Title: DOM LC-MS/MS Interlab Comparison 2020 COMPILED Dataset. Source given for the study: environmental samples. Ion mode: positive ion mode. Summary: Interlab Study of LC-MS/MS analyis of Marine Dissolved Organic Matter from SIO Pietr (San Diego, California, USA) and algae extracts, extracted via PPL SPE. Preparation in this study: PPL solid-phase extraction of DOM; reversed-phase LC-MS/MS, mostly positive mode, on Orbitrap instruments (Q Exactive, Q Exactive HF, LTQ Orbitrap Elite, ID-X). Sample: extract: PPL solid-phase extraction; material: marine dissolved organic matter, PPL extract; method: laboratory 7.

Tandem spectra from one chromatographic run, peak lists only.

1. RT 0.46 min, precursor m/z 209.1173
| m/z | rel. int. |
|---|---|
| 93.0704 | 51 |
| 107.0858 | 64 |
| 121.0651 | 59 |
| 121.1014 | 51 |
| 135.0806 | 59 |
| 149.0600 | 65 |
| 149.0963 | 75 |
| 163.1119 | 45 |
| 191.1065 | 46 |
| 209.1154 | 100 |

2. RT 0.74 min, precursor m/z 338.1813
| m/z | rel. int. |
|---|---|
| 58.0659 | 26 |
| 74.0607 | 31 |
| 88.0762 | 28 |
| 98.0606 | 18 |
| 118.0866 | 30 |
| 160.0969 | 71 |
| 174.1127 | 42 |
| 306.1545 | 26 |
| 320.1721 | 26 |
| 338.1851 | 100 |

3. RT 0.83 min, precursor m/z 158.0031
| m/z | rel. int. |
|---|---|
| 78.9974 | 2 |
| 84.9602 | 6 |
| 97.0080 | 27 |
| 98.0605 | 3 |
| 102.9706 | 2 |
| 106.9923 | 14 |
| 111.9687 | 3 |
| 125.0027 | 100 |
| 129.9790 | 4 |
| 148.0184 | 2 |

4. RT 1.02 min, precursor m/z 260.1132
| m/z | rel. int. |
|---|---|
| 136.0759 | 6 |
| 152.0708 | 20 |
| 154.0865 | 12 |
| 160.0970 | 10 |
| 182.0814 | 14 |
| 200.0921 | 7 |
| 214.1076 | 32 |
| 224.0918 | 11 |
| 242.1017 | 6 |
| 260.1111 | 100 |

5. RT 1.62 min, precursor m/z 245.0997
| m/z | rel. int. |
|---|---|
| 69.0706 | 3 |
| 72.0815 | 6 |
| 83.0497 | 4 |
| 86.0970 | 4 |
| 95.0496 | 4 |
| 111.0444 | 4 |
| 146.0813 | 3 |
| 149.1326 | 3 |
| 185.0959 | 3 |
| 245.0985 | 100 |

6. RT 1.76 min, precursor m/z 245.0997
| m/z | rel. int. |
|---|---|
| 72.0815 | 7 |
| 83.0497 | 5 |
| 84.0447 | 4 |
| 86.0970 | 5 |
| 111.0445 | 8 |
| 126.0552 | 5 |
| 128.0710 | 6 |
| 170.0817 | 8 |
| 185.0949 | 5 |
| 245.0989 | 100 |

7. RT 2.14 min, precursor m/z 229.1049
| m/z | rel. int. |
|---|---|
| 70.0658 | 11 |
| 72.0814 | 8 |
| 110.0603 | 12 |
| 111.0444 | 9 |
| 128.0705 | 9 |
| 169.0988 | 12 |
| 170.0273 | 12 |
| 201.0922 | 8 |
| 211.1106 | 8 |
| 229.1048 | 100 |

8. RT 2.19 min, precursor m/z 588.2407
| m/z | rel. int. |
|---|---|
| 164.0708 | 17 |
| 222.0764 | 96 |
| 224.0919 | 100 |
| 235.1077 | 16 |
| 238.1077 | 51 |
| 347.1455 | 46 |
| 488.1658 | 28 |
| 520.1926 | 68 |
| 552.2187 | 26 |
| 588.2421 | 49 |

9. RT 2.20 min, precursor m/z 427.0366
| m/z | rel. int. |
|---|---|
| 212.0558 | 3 |
| 213.0879 | 3 |
| 223.1077 | 3 |
| 239.1026 | 3 |
| 241.1183 | 3 |
| 269.1133 | 54 |
| 271.1288 | 24 |
| 285.1084 | 4 |
| 299.1238 | 7 |
| 427.0360 | 100 |

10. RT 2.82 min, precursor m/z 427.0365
| m/z | rel. int. |
|---|---|
| 212.0556 | 3 |
| 213.0879 | 4 |
| 241.1183 | 3 |
| 253.1186 | 3 |
| 269.1133 | 50 |
| 271.1289 | 24 |
| 285.1088 | 4 |
| 299.1239 | 7 |
| 409.1178 | 4 |
| 427.0363 | 100 |

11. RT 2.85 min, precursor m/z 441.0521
| m/z | rel. int. |
|---|---|
| 211.0713 | 3 |
| 223.1078 | 4 |
| 226.0711 | 4 |
| 253.1185 | 3 |
| 258.0971 | 3 |
| 283.1289 | 49 |
| 285.1445 | 26 |
| 299.1232 | 4 |
| 313.1394 | 7 |
| 441.0518 | 100 |

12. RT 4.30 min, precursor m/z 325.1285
| m/z | rel. int. |
|---|---|
| 173.0965 | 25 |
| 205.0846 | 27 |
| 219.1003 | 30 |
| 247.0938 | 27 |
| 261.1125 | 44 |
| 265.1153 | 23 |
| 279.1254 | 26 |
| 293.1124 | 27 |
| 307.1222 | 45 |
| 325.1317 | 100 |

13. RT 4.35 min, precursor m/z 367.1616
| m/z | rel. int. |
|---|---|
| 162.1030 | 8 |
| 188.0822 | 22 |
| 278.1498 | 9 |
| 289.1114 | 6 |
| 303.1248 | 9 |
| 307.1248 | 7 |
| 322.1399 | 100 |
| 335.1234 | 14 |
| 349.1364 | 18 |
| 367.1574 | 62 |

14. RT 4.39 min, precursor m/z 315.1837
| m/z | rel. int. |
|---|---|
| 100.0762 | 10 |
| 199.1117 | 6 |
| 227.1060 | 9 |
| 241.1227 | 9 |
| 255.1026 | 9 |
| 269.1180 | 10 |
| 279.2065 | 13 |
| 283.1073 | 7 |
| 297.1759 | 10 |
| 315.1823 | 100 |

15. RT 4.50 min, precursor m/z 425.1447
| m/z | rel. int. |
|---|---|
| 273.1090 | 17 |
| 319.1199 | 17 |
| 329.1025 | 17 |
| 347.1129 | 21 |
| 361.1286 | 25 |
| 389.1203 | 20 |
| 393.1190 | 21 |
| 393.1738 | 18 |
| 407.1315 | 31 |
| 425.1432 | 100 |

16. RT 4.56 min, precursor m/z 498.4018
| m/z | rel. int. |
|---|---|
| 70.0658 | 3 |
| 96.0813 | 4 |
| 114.0917 | 13 |
| 209.1650 | 16 |
| 226.1918 | 6 |
| 228.1588 | 5 |
| 322.2491 | 22 |
| 340.2594 | 3 |
| 435.3333 | 47 |
| 453.3437 | 100 |

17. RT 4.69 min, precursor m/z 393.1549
| m/z | rel. int. |
|---|---|
| 227.1065 | 18 |
| 315.1254 | 14 |
| 329.1389 | 19 |
| 333.1396 | 15 |
| 347.1490 | 17 |
| 357.1331 | 14 |
| 361.1362 | 19 |
| 375.1021 | 13 |
| 375.1486 | 29 |
| 393.1584 | 100 |

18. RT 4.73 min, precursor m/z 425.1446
| m/z | rel. int. |
|---|---|
| 213.0910 | 16 |
| 301.1082 | 18 |
| 329.1019 | 18 |
| 347.1144 | 31 |
| 361.1302 | 21 |
| 365.1241 | 17 |
| 379.1381 | 20 |
| 393.1180 | 19 |
| 407.1307 | 25 |
| 425.1388 | 100 |

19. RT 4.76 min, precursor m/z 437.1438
| m/z | rel. int. |
|---|---|
| 313.1077 | 9 |
| 327.1237 | 8 |
| 359.1142 | 13 |
| 373.1266 | 11 |
| 377.1284 | 9 |
| 391.1378 | 10 |
| 405.1178 | 14 |
| 419.1289 | 21 |
| 419.1798 | 12 |
| 437.1431 | 100 |

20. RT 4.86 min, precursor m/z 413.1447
| m/z | rel. int. |
|---|---|
| 109.0652 | 64 |
| 121.0650 | 66 |
| 173.0959 | 69 |
| 227.1067 | 64 |
| 229.0861 | 71 |
| 289.1078 | 100 |
| 317.1026 | 77 |
| 335.1147 | 69 |
| 349.1308 | 67 |
| 395.1349 | 72 |

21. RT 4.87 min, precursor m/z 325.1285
| m/z | rel. int. |
|---|---|
| 86.0970 | 33 |
| 173.0963 | 26 |
| 201.0911 | 27 |
| 205.0853 | 30 |
| 219.1008 | 38 |
| 247.0949 | 35 |
| 265.1039 | 26 |
| 279.1221 | 35 |
| 307.1182 | 40 |
| 325.1247 | 100 |

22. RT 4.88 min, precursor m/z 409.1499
| m/z | rel. int. |
|---|---|
| 257.1177 | 13 |
| 285.1129 | 13 |
| 303.1238 | 13 |
| 331.1192 | 15 |
| 345.1351 | 16 |
| 349.1331 | 17 |
| 363.1449 | 14 |
| 377.1303 | 21 |
| 391.1408 | 20 |
| 409.1497 | 100 |

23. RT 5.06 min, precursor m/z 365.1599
| m/z | rel. int. |
|---|---|
| 227.1066 | 29 |
| 231.1004 | 27 |
| 259.0957 | 28 |
| 273.1130 | 28 |
| 301.1436 | 33 |
| 319.1181 | 28 |
| 319.1550 | 30 |
| 333.1426 | 29 |
| 347.1537 | 40 |
| 365.1636 | 100 |

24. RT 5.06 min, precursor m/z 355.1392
| m/z | rel. int. |
|---|---|
| 189.0913 | 69 |
| 203.1068 | 63 |
| 217.0859 | 75 |
| 231.1017 | 100 |
| 249.1089 | 55 |
| 259.0966 | 65 |
| 277.1062 | 88 |
| 291.1235 | 74 |
| 323.1177 | 51 |
| 337.1298 | 59 |

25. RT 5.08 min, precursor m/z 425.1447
| m/z | rel. int. |
|---|---|
| 201.0909 | 64 |
| 241.0869 | 63 |
| 319.1187 | 63 |
| 329.1021 | 63 |
| 347.1134 | 80 |
| 375.1080 | 72 |
| 379.1415 | 81 |
| 389.1169 | 71 |
| 393.1714 | 64 |
| 407.1287 | 100 |

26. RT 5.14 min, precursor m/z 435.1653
| m/z | rel. int. |
|---|---|
| 239.1062 | 11 |
| 297.1132 | 13 |
| 311.1273 | 11 |
| 329.1393 | 11 |
| 357.1351 | 13 |
| 371.1528 | 13 |
| 389.1655 | 14 |
| 403.1481 | 16 |
| 417.1602 | 24 |
| 435.1671 | 100 |

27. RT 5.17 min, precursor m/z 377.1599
| m/z | rel. int. |
|---|---|
| 215.1072 | 16 |
| 243.1017 | 19 |
| 257.1162 | 19 |
| 285.1132 | 17 |
| 299.1284 | 22 |
| 313.1443 | 22 |
| 331.1553 | 28 |
| 345.1405 | 16 |
| 359.1518 | 30 |
| 377.1638 | 100 |

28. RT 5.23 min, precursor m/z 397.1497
| m/z | rel. int. |
|---|---|
| 231.1011 | 26 |
| 259.0952 | 22 |
| 273.1121 | 24 |
| 291.1234 | 23 |
| 319.1193 | 27 |
| 337.1283 | 22 |
| 347.1111 | 23 |
| 365.1248 | 30 |
| 379.1366 | 27 |
| 397.1478 | 100 |

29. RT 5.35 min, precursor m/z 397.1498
| m/z | rel. int. |
|---|---|
| 213.0913 | 19 |
| 227.1069 | 19 |
| 245.1174 | 20 |
| 259.0968 | 19 |
| 273.1121 | 23 |
| 301.1066 | 20 |
| 319.1185 | 30 |
| 333.1349 | 20 |
| 379.1379 | 23 |
| 397.1454 | 100 |

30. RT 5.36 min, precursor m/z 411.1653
| m/z | rel. int. |
|---|---|
| 215.1071 | 29 |
| 273.1121 | 29 |
| 287.1282 | 28 |
| 333.1341 | 44 |
| 347.1510 | 27 |
| 361.1291 | 29 |
| 375.1450 | 26 |
| 379.1462 | 27 |
| 393.1597 | 45 |
| 411.1714 | 100 |

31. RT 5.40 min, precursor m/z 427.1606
| m/z | rel. int. |
|---|---|
| 83.0500 | 23 |
| 215.1073 | 21 |
| 243.1012 | 30 |
| 271.0966 | 31 |
| 285.1122 | 23 |
| 303.1230 | 31 |
| 331.1168 | 28 |
| 349.1317 | 27 |
| 409.1491 | 21 |
| 427.1557 | 100 |

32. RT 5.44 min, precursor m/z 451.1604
| m/z | rel. int. |
|---|---|
| 299.1277 | 8 |
| 313.1074 | 7 |
| 327.1232 | 8 |
| 345.1343 | 7 |
| 373.1271 | 10 |
| 401.1221 | 8 |
| 405.1522 | 8 |
| 419.1371 | 12 |
| 433.1435 | 13 |
| 451.1584 | 100 |

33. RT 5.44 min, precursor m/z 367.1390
| m/z | rel. int. |
|---|---|
| 157.1012 | 19 |
| 201.0909 | 23 |
| 215.1069 | 22 |
| 229.1222 | 21 |
| 243.1019 | 21 |
| 261.1113 | 24 |
| 289.1078 | 28 |
| 335.1158 | 20 |
| 349.1255 | 28 |
| 367.1373 | 100 |

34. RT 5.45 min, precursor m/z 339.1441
| m/z | rel. int. |
|---|---|
| 173.0960 | 29 |
| 201.0913 | 29 |
| 215.1069 | 33 |
| 219.1007 | 26 |
| 233.1160 | 30 |
| 243.1012 | 25 |
| 261.1124 | 39 |
| 293.1393 | 27 |
| 321.1340 | 27 |
| 339.1428 | 100 |

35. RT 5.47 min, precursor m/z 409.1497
| m/z | rel. int. |
|---|---|
| 257.1173 | 13 |
| 271.0954 | 16 |
| 303.1217 | 12 |
| 331.1161 | 19 |
| 345.1320 | 15 |
| 349.1282 | 13 |
| 363.1440 | 13 |
| 377.1223 | 14 |
| 391.1356 | 18 |
| 409.1459 | 100 |

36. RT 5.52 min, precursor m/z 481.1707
| m/z | rel. int. |
|---|---|
| 83.0497 | 9 |
| 89.0603 | 15 |
| 109.0653 | 10 |
| 123.0809 | 9 |
| 283.0971 | 9 |
| 385.1276 | 9 |
| 403.1413 | 10 |
| 449.1501 | 9 |
| 463.1581 | 15 |
| 481.1697 | 100 |

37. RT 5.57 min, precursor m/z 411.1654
| m/z | rel. int. |
|---|---|
| 201.0908 | 28 |
| 215.1075 | 27 |
| 217.0857 | 27 |
| 273.1115 | 29 |
| 287.1276 | 29 |
| 315.1222 | 28 |
| 333.1343 | 35 |
| 379.1437 | 34 |
| 393.1589 | 36 |
| 411.1707 | 100 |

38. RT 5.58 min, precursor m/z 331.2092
| m/z | rel. int. |
|---|---|
| 211.1122 | 4 |
| 225.0922 | 4 |
| 225.1272 | 4 |
| 243.1012 | 4 |
| 271.1007 | 4 |
| 271.1336 | 5 |
| 285.1118 | 4 |
| 285.1481 | 6 |
| 313.1443 | 6 |
| 331.2083 | 100 |

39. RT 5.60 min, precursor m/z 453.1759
| m/z | rel. int. |
|---|---|
| 81.0341 | 89 |
| 127.0392 | 100 |
| 189.0917 | 55 |
| 243.0677 | 73 |
| 243.1023 | 54 |
| 315.1227 | 72 |
| 357.1336 | 70 |
| 375.1472 | 71 |
| 403.1402 | 68 |
| 435.1674 | 91 |

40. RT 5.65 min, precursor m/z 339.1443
| m/z | rel. int. |
|---|---|
| 173.0963 | 31 |
| 201.0913 | 34 |
| 215.1070 | 37 |
| 219.1008 | 33 |
| 233.1160 | 34 |
| 261.1112 | 42 |
| 275.1282 | 27 |
| 293.1395 | 30 |
| 321.1342 | 37 |
| 339.1429 | 100 |

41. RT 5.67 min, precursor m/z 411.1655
| m/z | rel. int. |
|---|---|
| 273.1118 | 33 |
| 287.1277 | 29 |
| 301.1074 | 25 |
| 315.1226 | 32 |
| 319.1190 | 24 |
| 333.1338 | 35 |
| 361.1295 | 33 |
| 379.1387 | 26 |
| 393.1539 | 29 |
| 411.1715 | 100 |

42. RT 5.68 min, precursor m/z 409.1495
| m/z | rel. int. |
|---|---|
| 257.1182 | 12 |
| 285.1114 | 14 |
| 303.1225 | 12 |
| 313.1060 | 12 |
| 331.1164 | 18 |
| 349.1283 | 13 |
| 377.1237 | 13 |
| 391.1333 | 15 |
| 391.2588 | 12 |
| 409.1462 | 100 |

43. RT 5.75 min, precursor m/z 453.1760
| m/z | rel. int. |
|---|---|
| 269.1165 | 14 |
| 315.1227 | 15 |
| 329.1382 | 21 |
| 357.1338 | 22 |
| 375.1454 | 21 |
| 393.1557 | 14 |
| 403.1371 | 19 |
| 417.1503 | 15 |
| 435.1677 | 24 |
| 453.1824 | 100 |

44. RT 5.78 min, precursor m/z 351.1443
| m/z | rel. int. |
|---|---|
| 217.1226 | 19 |
| 231.1007 | 20 |
| 245.1168 | 29 |
| 259.1326 | 19 |
| 273.1125 | 24 |
| 291.1236 | 26 |
| 305.1385 | 26 |
| 319.1208 | 19 |
| 333.1335 | 30 |
| 351.1425 | 100 |

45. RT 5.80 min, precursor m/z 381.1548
| m/z | rel. int. |
|---|---|
| 215.1073 | 19 |
| 229.1221 | 16 |
| 257.1177 | 20 |
| 275.1277 | 18 |
| 303.1230 | 31 |
| 317.1393 | 17 |
| 335.1494 | 20 |
| 349.1312 | 22 |
| 363.1439 | 25 |
| 381.1529 | 100 |

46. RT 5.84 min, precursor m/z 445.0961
| m/z | rel. int. |
|---|---|
| 95.0495 | 3 |
| 135.0804 | 3 |
| 175.0755 | 3 |
| 189.0907 | 3 |
| 269.1172 | 3 |
| 297.0567 | 5 |
| 301.0527 | 6 |
| 410.1511 | 3 |
| 427.1805 | 5 |
| 445.0949 | 100 |

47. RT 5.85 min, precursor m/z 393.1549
| m/z | rel. int. |
|---|---|
| 241.1225 | 14 |
| 269.1170 | 15 |
| 287.1275 | 18 |
| 315.1229 | 18 |
| 329.1384 | 15 |
| 333.1338 | 15 |
| 347.1487 | 15 |
| 361.1309 | 15 |
| 375.1420 | 18 |
| 393.1533 | 100 |

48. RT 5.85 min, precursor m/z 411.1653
| m/z | rel. int. |
|---|---|
| 201.0917 | 67 |
| 227.1070 | 69 |
| 273.1124 | 80 |
| 301.1076 | 84 |
| 315.1232 | 89 |
| 319.1180 | 67 |
| 333.1345 | 100 |
| 361.1278 | 87 |
| 379.1413 | 79 |
| 393.1564 | 90 |

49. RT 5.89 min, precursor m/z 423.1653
| m/z | rel. int. |
|---|---|
| 257.1166 | 12 |
| 299.1279 | 14 |
| 303.1230 | 11 |
| 317.1393 | 11 |
| 327.1232 | 17 |
| 345.1336 | 16 |
| 363.1449 | 11 |
| 391.1417 | 14 |
| 405.1546 | 15 |
| 423.1690 | 100 |

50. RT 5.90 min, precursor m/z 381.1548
| m/z | rel. int. |
|---|---|
| 215.1062 | 13 |
| 243.1022 | 18 |
| 257.1172 | 13 |
| 275.1276 | 14 |
| 285.1119 | 14 |
| 303.1228 | 18 |
| 331.1177 | 13 |
| 349.1309 | 15 |
| 363.1440 | 16 |
| 381.1528 | 100 |

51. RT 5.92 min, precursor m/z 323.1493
| m/z | rel. int. |
|---|---|
| 189.0910 | 29 |
| 203.0704 | 29 |
| 203.1066 | 35 |
| 217.0861 | 36 |
| 217.1222 | 42 |
| 231.1011 | 31 |
| 245.1169 | 41 |
| 277.1435 | 30 |
| 305.1387 | 35 |
| 323.1476 | 100 |

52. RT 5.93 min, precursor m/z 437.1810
| m/z | rel. int. |
|---|---|
| 243.1016 | 69 |
| 299.1284 | 67 |
| 313.1440 | 87 |
| 341.1383 | 78 |
| 345.1346 | 81 |
| 359.1505 | 100 |
| 391.1806 | 75 |
| 401.1637 | 67 |
| 405.1662 | 75 |
| 419.1783 | 82 |

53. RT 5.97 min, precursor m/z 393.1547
| m/z | rel. int. |
|---|---|
| 241.1225 | 13 |
| 255.1016 | 14 |
| 269.1172 | 13 |
| 287.1282 | 15 |
| 315.1227 | 19 |
| 333.1344 | 14 |
| 347.1492 | 16 |
| 361.1295 | 14 |
| 375.1418 | 24 |
| 393.1528 | 100 |

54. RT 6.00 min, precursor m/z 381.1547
| m/z | rel. int. |
|---|---|
| 201.0916 | 19 |
| 215.1070 | 21 |
| 243.1017 | 22 |
| 257.1172 | 18 |
| 275.1282 | 17 |
| 303.1230 | 25 |
| 317.1393 | 18 |
| 349.1308 | 25 |
| 363.1416 | 17 |
| 381.1530 | 100 |

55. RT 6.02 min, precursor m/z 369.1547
| m/z | rel. int. |
|---|---|
| 175.0753 | 40 |
| 189.0918 | 40 |
| 217.0858 | 47 |
| 231.1013 | 50 |
| 245.1163 | 55 |
| 259.0962 | 40 |
| 273.1124 | 56 |
| 291.1230 | 61 |
| 319.1175 | 43 |
| 369.1534 | 100 |

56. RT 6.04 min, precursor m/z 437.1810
| m/z | rel. int. |
|---|---|
| 285.1126 | 17 |
| 299.1280 | 18 |
| 313.1396 | 17 |
| 327.1224 | 17 |
| 341.1391 | 21 |
| 359.1505 | 22 |
| 373.1692 | 16 |
| 405.1640 | 18 |
| 419.1744 | 28 |
| 437.1845 | 100 |

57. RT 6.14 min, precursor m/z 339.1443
| m/z | rel. int. |
|---|---|
| 173.0965 | 22 |
| 201.0911 | 24 |
| 215.1071 | 20 |
| 219.1005 | 21 |
| 233.1162 | 25 |
| 247.0951 | 18 |
| 261.1118 | 29 |
| 279.1249 | 20 |
| 307.1180 | 19 |
| 339.1416 | 100 |

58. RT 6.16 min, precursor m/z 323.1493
| m/z | rel. int. |
|---|---|
| 175.0755 | 18 |
| 189.0912 | 20 |
| 203.1067 | 25 |
| 217.1224 | 25 |
| 231.1010 | 21 |
| 245.1170 | 29 |
| 263.1286 | 18 |
| 277.1436 | 18 |
| 305.1385 | 30 |
| 323.1476 | 100 |

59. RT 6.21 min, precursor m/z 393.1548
| m/z | rel. int. |
|---|---|
| 227.1070 | 11 |
| 255.1018 | 10 |
| 269.1176 | 10 |
| 287.1278 | 11 |
| 315.1227 | 13 |
| 333.1340 | 12 |
| 361.1303 | 14 |
| 375.1401 | 11 |
| 375.1867 | 10 |
| 393.1526 | 100 |

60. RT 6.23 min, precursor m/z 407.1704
| m/z | rel. int. |
|---|---|
| 227.1070 | 14 |
| 241.1225 | 14 |
| 301.1433 | 15 |
| 311.1278 | 20 |
| 329.1384 | 22 |
| 343.1547 | 14 |
| 357.1359 | 13 |
| 375.1483 | 14 |
| 389.1606 | 24 |
| 407.1690 | 100 |

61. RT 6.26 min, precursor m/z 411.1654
| m/z | rel. int. |
|---|---|
| 227.1068 | 17 |
| 231.1016 | 18 |
| 255.1019 | 20 |
| 259.0962 | 17 |
| 273.1121 | 18 |
| 315.1231 | 20 |
| 333.1328 | 25 |
| 379.1417 | 17 |
| 393.1536 | 17 |
| 411.1622 | 100 |

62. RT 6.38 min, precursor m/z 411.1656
| m/z | rel. int. |
|---|---|
| 59.0499 | 24 |
| 227.1079 | 24 |
| 273.1123 | 27 |
| 301.1075 | 24 |
| 333.1337 | 41 |
| 361.1275 | 28 |
| 379.1396 | 27 |
| 393.1555 | 25 |
| 393.2763 | 36 |
| 411.1629 | 100 |

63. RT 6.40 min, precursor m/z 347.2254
| m/z | rel. int. |
|---|---|
| 69.0706 | 8 |
| 81.0705 | 11 |
| 83.0861 | 9 |
| 95.0861 | 12 |
| 97.1017 | 11 |
| 109.1016 | 8 |
| 119.0858 | 12 |
| 189.1642 | 9 |
| 301.1438 | 8 |
| 347.2253 | 100 |

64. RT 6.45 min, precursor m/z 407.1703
| m/z | rel. int. |
|---|---|
| 241.1216 | 13 |
| 269.1174 | 14 |
| 283.1329 | 14 |
| 301.1437 | 14 |
| 329.1384 | 16 |
| 343.1535 | 15 |
| 357.1327 | 13 |
| 375.1464 | 12 |
| 389.1585 | 21 |
| 407.1686 | 100 |

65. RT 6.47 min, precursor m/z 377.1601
| m/z | rel. int. |
|---|---|
| 211.1120 | 15 |
| 257.1159 | 14 |
| 271.1333 | 16 |
| 285.1485 | 14 |
| 299.1283 | 21 |
| 313.1436 | 17 |
| 317.1388 | 18 |
| 331.1546 | 25 |
| 359.1491 | 21 |
| 377.1585 | 100 |

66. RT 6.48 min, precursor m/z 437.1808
| m/z | rel. int. |
|---|---|
| 239.1086 | 74 |
| 243.1016 | 74 |
| 285.1117 | 76 |
| 299.1275 | 95 |
| 313.1435 | 84 |
| 341.1384 | 92 |
| 359.1496 | 98 |
| 387.1454 | 74 |
| 405.1580 | 84 |
| 419.1704 | 100 |

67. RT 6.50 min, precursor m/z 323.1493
| m/z | rel. int. |
|---|---|
| 189.0913 | 10 |
| 203.1069 | 13 |
| 217.0865 | 10 |
| 217.1225 | 14 |
| 231.1015 | 11 |
| 245.1172 | 16 |
| 263.1262 | 11 |
| 277.1440 | 10 |
| 305.1385 | 16 |
| 323.1472 | 100 |

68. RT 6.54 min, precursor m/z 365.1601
| m/z | rel. int. |
|---|---|
| 227.1066 | 23 |
| 245.1168 | 24 |
| 259.1325 | 20 |
| 287.1278 | 31 |
| 301.1436 | 22 |
| 305.1389 | 24 |
| 319.1542 | 20 |
| 333.1337 | 19 |
| 347.1489 | 20 |
| 365.1583 | 100 |

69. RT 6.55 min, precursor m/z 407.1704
| m/z | rel. int. |
|---|---|
| 241.1226 | 12 |
| 269.1171 | 14 |
| 283.1332 | 15 |
| 301.1441 | 14 |
| 329.1386 | 20 |
| 343.1541 | 12 |
| 347.1488 | 13 |
| 375.1454 | 13 |
| 389.1577 | 18 |
| 407.1687 | 100 |

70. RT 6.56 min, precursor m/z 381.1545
| m/z | rel. int. |
|---|---|
| 201.0908 | 26 |
| 215.1069 | 26 |
| 243.1021 | 25 |
| 257.1158 | 22 |
| 261.1123 | 32 |
| 285.1121 | 22 |
| 303.1222 | 32 |
| 349.1294 | 22 |
| 363.1426 | 24 |
| 381.1522 | 100 |

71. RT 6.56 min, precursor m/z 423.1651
| m/z | rel. int. |
|---|---|
| 225.0910 | 10 |
| 257.1169 | 11 |
| 285.1129 | 14 |
| 299.1287 | 11 |
| 327.1233 | 10 |
| 331.1192 | 11 |
| 345.1342 | 17 |
| 391.1359 | 13 |
| 405.1478 | 13 |
| 423.1639 | 100 |

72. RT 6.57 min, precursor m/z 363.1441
| m/z | rel. int. |
|---|---|
| 215.1062 | 17 |
| 229.1223 | 16 |
| 243.1015 | 18 |
| 243.1375 | 15 |
| 257.1168 | 16 |
| 285.1115 | 20 |
| 285.1480 | 17 |
| 303.1231 | 19 |
| 345.1699 | 22 |
| 363.1413 | 100 |

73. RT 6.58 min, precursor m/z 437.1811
| m/z | rel. int. |
|---|---|
| 271.1327 | 58 |
| 281.1164 | 64 |
| 285.1120 | 60 |
| 299.1275 | 73 |
| 313.1440 | 63 |
| 341.1389 | 65 |
| 359.1497 | 100 |
| 377.1610 | 63 |
| 405.1595 | 66 |
| 419.1718 | 61 |

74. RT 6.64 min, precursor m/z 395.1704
| m/z | rel. int. |
|---|---|
| 215.1071 | 22 |
| 229.1222 | 22 |
| 257.1168 | 21 |
| 271.1329 | 26 |
| 289.1434 | 21 |
| 299.1277 | 23 |
| 317.1383 | 31 |
| 363.1441 | 21 |
| 377.1586 | 26 |
| 395.1682 | 100 |

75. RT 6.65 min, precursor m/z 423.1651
| m/z | rel. int. |
|---|---|
| 243.1013 | 10 |
| 271.0975 | 11 |
| 285.1118 | 12 |
| 303.1229 | 10 |
| 317.1393 | 9 |
| 345.1330 | 13 |
| 363.1449 | 10 |
| 391.1360 | 10 |
| 405.1475 | 10 |
| 423.1625 | 100 |

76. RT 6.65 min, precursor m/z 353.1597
| m/z | rel. int. |
|---|---|
| 173.0961 | 26 |
| 187.1116 | 27 |
| 215.1070 | 39 |
| 233.1161 | 27 |
| 261.1115 | 29 |
| 275.1277 | 41 |
| 303.1225 | 28 |
| 321.1341 | 27 |
| 335.1483 | 27 |
| 353.1579 | 100 |

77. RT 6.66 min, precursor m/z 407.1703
| m/z | rel. int. |
|---|---|
| 227.1073 | 11 |
| 255.1385 | 10 |
| 269.1169 | 11 |
| 283.1329 | 12 |
| 301.1432 | 12 |
| 315.1227 | 10 |
| 329.1384 | 20 |
| 361.1635 | 12 |
| 389.1570 | 13 |
| 407.1681 | 100 |

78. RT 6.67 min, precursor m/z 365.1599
| m/z | rel. int. |
|---|---|
| 217.1227 | 19 |
| 227.1065 | 22 |
| 241.1223 | 22 |
| 273.1122 | 19 |
| 287.1274 | 30 |
| 305.1385 | 22 |
| 319.1542 | 21 |
| 333.1339 | 23 |
| 347.1480 | 25 |
| 365.1578 | 100 |

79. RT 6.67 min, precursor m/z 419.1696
| m/z | rel. int. |
|---|---|
| 71.0862 | 17 |
| 149.0232 | 9 |
| 281.1167 | 9 |
| 295.1328 | 9 |
| 313.1431 | 8 |
| 341.1378 | 11 |
| 359.1496 | 8 |
| 387.1449 | 8 |
| 401.1539 | 10 |
| 419.1674 | 100 |

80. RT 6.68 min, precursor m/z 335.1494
| m/z | rel. int. |
|---|---|
| 187.1117 | 16 |
| 201.0910 | 15 |
| 215.1067 | 19 |
| 229.1222 | 25 |
| 257.1171 | 22 |
| 275.1280 | 25 |
| 289.1433 | 22 |
| 303.1232 | 15 |
| 317.1381 | 18 |
| 335.1475 | 100 |

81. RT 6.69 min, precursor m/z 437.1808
| m/z | rel. int. |
|---|---|
| 227.1075 | 68 |
| 271.1323 | 73 |
| 285.1119 | 83 |
| 299.1270 | 100 |
| 313.1428 | 72 |
| 327.1219 | 71 |
| 341.1381 | 88 |
| 359.1493 | 95 |
| 405.1556 | 90 |
| 419.1710 | 99 |

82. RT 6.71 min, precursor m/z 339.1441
| m/z | rel. int. |
|---|---|
| 173.0963 | 36 |
| 201.0914 | 51 |
| 219.1010 | 48 |
| 229.0861 | 29 |
| 233.1163 | 34 |
| 247.0957 | 34 |
| 261.1115 | 45 |
| 279.1235 | 35 |
| 307.1167 | 36 |
| 339.1423 | 100 |

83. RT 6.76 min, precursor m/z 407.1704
| m/z | rel. int. |
|---|---|
| 241.1236 | 10 |
| 255.1390 | 9 |
| 269.1168 | 11 |
| 283.1329 | 12 |
| 329.1384 | 17 |
| 343.1534 | 10 |
| 347.1492 | 10 |
| 375.1448 | 12 |
| 389.1549 | 12 |
| 407.1680 | 100 |

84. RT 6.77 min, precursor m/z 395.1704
| m/z | rel. int. |
|---|---|
| 215.1072 | 26 |
| 229.1217 | 20 |
| 257.1165 | 24 |
| 289.1434 | 21 |
| 303.1232 | 24 |
| 317.1381 | 29 |
| 335.1488 | 23 |
| 363.1449 | 25 |
| 377.1589 | 26 |
| 395.1689 | 100 |

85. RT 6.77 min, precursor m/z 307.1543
| m/z | rel. int. |
|---|---|
| 83.0498 | 21 |
| 173.0963 | 14 |
| 187.1118 | 16 |
| 201.0910 | 13 |
| 215.1065 | 13 |
| 229.1222 | 17 |
| 247.0949 | 16 |
| 247.1326 | 19 |
| 261.1486 | 21 |
| 307.1528 | 100 |

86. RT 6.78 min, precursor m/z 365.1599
| m/z | rel. int. |
|---|---|
| 199.1114 | 19 |
| 241.1225 | 17 |
| 245.1167 | 23 |
| 259.1324 | 22 |
| 273.1122 | 19 |
| 287.1277 | 32 |
| 305.1387 | 20 |
| 333.1342 | 18 |
| 347.1491 | 24 |
| 365.1584 | 100 |

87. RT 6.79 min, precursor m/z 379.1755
| m/z | rel. int. |
|---|---|
| 227.1074 | 17 |
| 241.1225 | 16 |
| 273.1124 | 17 |
| 283.1325 | 17 |
| 287.1278 | 19 |
| 301.1431 | 23 |
| 319.1540 | 19 |
| 329.1378 | 16 |
| 361.1648 | 23 |
| 379.1735 | 100 |

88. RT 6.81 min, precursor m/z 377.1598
| m/z | rel. int. |
|---|---|
| 215.1065 | 14 |
| 229.1226 | 16 |
| 257.1169 | 18 |
| 271.1329 | 20 |
| 285.1119 | 14 |
| 299.1277 | 20 |
| 317.1383 | 18 |
| 331.1539 | 17 |
| 359.1487 | 22 |
| 377.1576 | 100 |

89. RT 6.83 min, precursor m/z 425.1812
| m/z | rel. int. |
|---|---|
| 83.0496 | 59 |
| 241.1234 | 60 |
| 287.1277 | 93 |
| 301.1430 | 71 |
| 315.1228 | 86 |
| 329.1385 | 67 |
| 333.1334 | 65 |
| 347.1495 | 100 |
| 375.1442 | 62 |
| 393.1583 | 62 |

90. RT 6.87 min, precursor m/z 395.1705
| m/z | rel. int. |
|---|---|
| 243.1010 | 23 |
| 257.1169 | 24 |
| 271.1328 | 18 |
| 285.1122 | 19 |
| 289.1435 | 18 |
| 317.1385 | 21 |
| 335.1500 | 18 |
| 363.1453 | 17 |
| 377.1580 | 22 |
| 395.1689 | 100 |

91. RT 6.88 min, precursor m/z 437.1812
| m/z | rel. int. |
|---|---|
| 239.1077 | 12 |
| 243.1385 | 12 |
| 271.1308 | 12 |
| 285.1129 | 11 |
| 299.1289 | 14 |
| 327.1238 | 13 |
| 359.1497 | 15 |
| 387.1419 | 13 |
| 405.1566 | 13 |
| 437.1791 | 100 |

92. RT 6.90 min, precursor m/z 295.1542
| m/z | rel. int. |
|---|---|
| 151.0755 | 21 |
| 175.0756 | 13 |
| 179.0705 | 47 |
| 207.0653 | 15 |
| 211.0966 | 56 |
| 217.1223 | 15 |
| 235.0948 | 16 |
| 235.1306 | 13 |
| 263.1280 | 18 |
| 295.1531 | 100 |

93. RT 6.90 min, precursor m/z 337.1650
| m/z | rel. int. |
|---|---|
| 203.1071 | 26 |
| 217.0861 | 27 |
| 217.1223 | 24 |
| 231.1021 | 25 |
| 231.1379 | 27 |
| 245.1169 | 24 |
| 259.1331 | 34 |
| 277.1054 | 22 |
| 319.1550 | 33 |
| 337.1631 | 100 |

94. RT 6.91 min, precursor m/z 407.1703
| m/z | rel. int. |
|---|---|
| 241.1220 | 11 |
| 269.1171 | 11 |
| 283.1329 | 12 |
| 287.1276 | 11 |
| 311.1276 | 11 |
| 315.1225 | 12 |
| 329.1380 | 16 |
| 375.1453 | 11 |
| 389.1581 | 13 |
| 407.1682 | 100 |

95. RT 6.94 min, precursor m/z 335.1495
| m/z | rel. int. |
|---|---|
| 187.1118 | 19 |
| 215.1069 | 24 |
| 229.1224 | 25 |
| 243.1019 | 18 |
| 257.1170 | 24 |
| 275.1280 | 31 |
| 289.1436 | 20 |
| 303.1253 | 16 |
| 317.1383 | 26 |
| 335.1476 | 100 |

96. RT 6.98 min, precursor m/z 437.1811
| m/z | rel. int. |
|---|---|
| 109.0657 | 11 |
| 285.1112 | 11 |
| 299.1272 | 11 |
| 327.1214 | 11 |
| 341.1377 | 13 |
| 359.1484 | 19 |
| 377.1612 | 11 |
| 405.1526 | 11 |
| 419.1640 | 12 |
| 437.1855 | 100 |

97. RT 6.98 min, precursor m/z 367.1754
| m/z | rel. int. |
|---|---|
| 201.0911 | 45 |
| 215.1062 | 44 |
| 229.0855 | 39 |
| 229.1224 | 41 |
| 243.1377 | 39 |
| 247.0956 | 37 |
| 257.1165 | 41 |
| 261.1113 | 37 |
| 289.1435 | 51 |
| 367.1726 | 100 |

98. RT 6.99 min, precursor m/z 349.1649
| m/z | rel. int. |
|---|---|
| 215.1072 | 17 |
| 229.1221 | 19 |
| 243.1384 | 18 |
| 257.1175 | 14 |
| 271.1329 | 20 |
| 285.1485 | 13 |
| 289.1436 | 18 |
| 303.1592 | 17 |
| 331.1538 | 22 |
| 349.1634 | 100 |

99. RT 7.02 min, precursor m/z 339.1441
| m/z | rel. int. |
|---|---|
| 173.0964 | 41 |
| 177.0910 | 37 |
| 201.0912 | 48 |
| 205.0862 | 38 |
| 219.1010 | 62 |
| 233.1159 | 44 |
| 247.0956 | 48 |
| 261.1115 | 53 |
| 321.1696 | 59 |
| 339.1420 | 100 |

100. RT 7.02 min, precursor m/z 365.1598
| m/z | rel. int. |
|---|---|
| 199.1122 | 16 |
| 213.0912 | 13 |
| 217.1216 | 15 |
| 227.1065 | 19 |
| 245.1171 | 19 |
| 259.1329 | 16 |
| 269.1176 | 14 |
| 287.1281 | 25 |
| 305.1389 | 24 |
| 365.1577 | 100 |

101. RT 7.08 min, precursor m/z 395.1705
| m/z | rel. int. |
|---|---|
| 229.1227 | 24 |
| 257.1172 | 25 |
| 275.1274 | 21 |
| 285.1118 | 21 |
| 299.1278 | 20 |
| 303.1225 | 21 |
| 317.1383 | 31 |
| 345.1332 | 19 |
| 363.1455 | 20 |
| 395.1678 | 100 |

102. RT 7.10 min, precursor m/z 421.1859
| m/z | rel. int. |
|---|---|
| 255.1389 | 12 |
| 283.1324 | 13 |
| 297.1481 | 12 |
| 311.1269 | 16 |
| 315.1593 | 12 |
| 325.1436 | 13 |
| 343.1540 | 20 |
| 389.1656 | 13 |
| 403.1737 | 17 |
| 421.1844 | 100 |

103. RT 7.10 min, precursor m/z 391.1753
| m/z | rel. int. |
|---|---|
| 253.1228 | 16 |
| 271.1327 | 19 |
| 285.1486 | 17 |
| 299.1280 | 14 |
| 313.1429 | 20 |
| 331.1553 | 19 |
| 345.1696 | 15 |
| 359.1501 | 18 |
| 373.1636 | 16 |
| 391.1740 | 100 |

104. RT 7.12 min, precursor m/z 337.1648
| m/z | rel. int. |
|---|---|
| 189.0912 | 23 |
| 217.0855 | 23 |
| 217.1223 | 24 |
| 231.1013 | 26 |
| 231.1377 | 25 |
| 245.1168 | 21 |
| 259.1332 | 30 |
| 273.1488 | 22 |
| 319.1543 | 27 |
| 337.1636 | 100 |

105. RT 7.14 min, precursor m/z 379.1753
| m/z | rel. int. |
|---|---|
| 227.1069 | 20 |
| 241.1225 | 28 |
| 255.1382 | 20 |
| 259.1323 | 22 |
| 273.1480 | 22 |
| 283.1324 | 19 |
| 301.1425 | 27 |
| 333.1689 | 20 |
| 361.1644 | 23 |
| 379.1735 | 100 |

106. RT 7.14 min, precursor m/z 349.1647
| m/z | rel. int. |
|---|---|
| 215.1069 | 10 |
| 229.1221 | 13 |
| 243.1011 | 10 |
| 243.1380 | 14 |
| 271.1327 | 15 |
| 285.1483 | 10 |
| 289.1435 | 12 |
| 303.1592 | 11 |
| 331.1541 | 13 |
| 349.1631 | 100 |

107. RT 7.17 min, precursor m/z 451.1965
| m/z | rel. int. |
|---|---|
| 83.0497 | 16 |
| 107.0859 | 17 |
| 109.0650 | 19 |
| 267.1380 | 18 |
| 313.1440 | 19 |
| 341.1392 | 20 |
| 373.1655 | 22 |
| 419.1783 | 16 |
| 433.1880 | 20 |
| 451.2011 | 100 |

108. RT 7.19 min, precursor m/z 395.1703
| m/z | rel. int. |
|---|---|
| 173.0964 | 23 |
| 215.1069 | 27 |
| 229.1223 | 22 |
| 257.1176 | 24 |
| 271.1327 | 21 |
| 285.1119 | 25 |
| 317.1381 | 29 |
| 345.1335 | 21 |
| 377.1593 | 24 |
| 395.1689 | 100 |

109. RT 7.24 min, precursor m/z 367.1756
| m/z | rel. int. |
|---|---|
| 173.0964 | 28 |
| 201.0918 | 32 |
| 215.1066 | 27 |
| 229.1221 | 31 |
| 243.1375 | 27 |
| 257.1177 | 32 |
| 275.1277 | 28 |
| 289.1433 | 32 |
| 317.1384 | 30 |
| 367.1738 | 100 |

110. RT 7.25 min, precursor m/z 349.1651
| m/z | rel. int. |
|---|---|
| 229.1219 | 13 |
| 243.1379 | 16 |
| 257.1170 | 11 |
| 271.1327 | 20 |
| 285.1488 | 11 |
| 289.1436 | 17 |
| 303.1594 | 14 |
| 317.1385 | 13 |
| 331.1540 | 17 |
| 349.1634 | 100 |

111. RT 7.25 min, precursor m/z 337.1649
| m/z | rel. int. |
|---|---|
| 217.0865 | 7 |
| 217.1219 | 7 |
| 231.1014 | 7 |
| 231.1378 | 7 |
| 259.1328 | 10 |
| 277.1441 | 6 |
| 291.1591 | 6 |
| 305.1397 | 7 |
| 319.1546 | 8 |
| 337.1628 | 100 |

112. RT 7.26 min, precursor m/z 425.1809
| m/z | rel. int. |
|---|---|
| 187.1120 | 70 |
| 189.0906 | 72 |
| 227.1071 | 100 |
| 241.1238 | 73 |
| 287.1276 | 85 |
| 315.1228 | 83 |
| 333.1340 | 74 |
| 347.1490 | 97 |
| 375.1431 | 75 |
| 393.1564 | 94 |

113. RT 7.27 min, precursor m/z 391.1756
| m/z | rel. int. |
|---|---|
| 253.1234 | 15 |
| 271.1328 | 16 |
| 285.1480 | 18 |
| 299.1280 | 15 |
| 313.1432 | 20 |
| 331.1538 | 19 |
| 345.1696 | 13 |
| 359.1496 | 14 |
| 373.1626 | 21 |
| 391.1732 | 100 |

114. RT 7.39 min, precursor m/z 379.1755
| m/z | rel. int. |
|---|---|
| 231.1009 | 15 |
| 241.1218 | 19 |
| 255.1386 | 18 |
| 259.1330 | 15 |
| 287.1281 | 17 |
| 301.1429 | 26 |
| 319.1540 | 18 |
| 347.1505 | 19 |
| 361.1652 | 15 |
| 379.1729 | 100 |

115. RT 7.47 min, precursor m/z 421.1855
| m/z | rel. int. |
|---|---|
| 107.0858 | 9 |
| 283.1324 | 9 |
| 301.1439 | 9 |
| 311.1277 | 12 |
| 325.1424 | 10 |
| 329.1384 | 10 |
| 343.1541 | 14 |
| 389.1634 | 9 |
| 403.1731 | 10 |
| 421.1837 | 100 |

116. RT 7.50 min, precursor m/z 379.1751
| m/z | rel. int. |
|---|---|
| 213.1274 | 7 |
| 241.1225 | 7 |
| 273.1486 | 7 |
| 283.1324 | 8 |
| 287.1275 | 8 |
| 301.1429 | 13 |
| 319.1540 | 9 |
| 329.1408 | 7 |
| 347.1490 | 8 |
| 379.1726 | 100 |

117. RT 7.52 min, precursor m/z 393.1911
| m/z | rel. int. |
|---|---|
| 227.1075 | 29 |
| 255.1389 | 30 |
| 273.1125 | 26 |
| 301.1432 | 34 |
| 315.1223 | 27 |
| 315.1594 | 36 |
| 333.1708 | 27 |
| 343.1538 | 30 |
| 375.1803 | 28 |
| 393.1898 | 100 |

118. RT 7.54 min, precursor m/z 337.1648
| m/z | rel. int. |
|---|---|
| 203.1065 | 23 |
| 217.0860 | 20 |
| 217.1222 | 25 |
| 231.1019 | 22 |
| 231.1380 | 22 |
| 245.1174 | 25 |
| 259.1333 | 32 |
| 305.1384 | 21 |
| 319.1540 | 23 |
| 337.1627 | 100 |
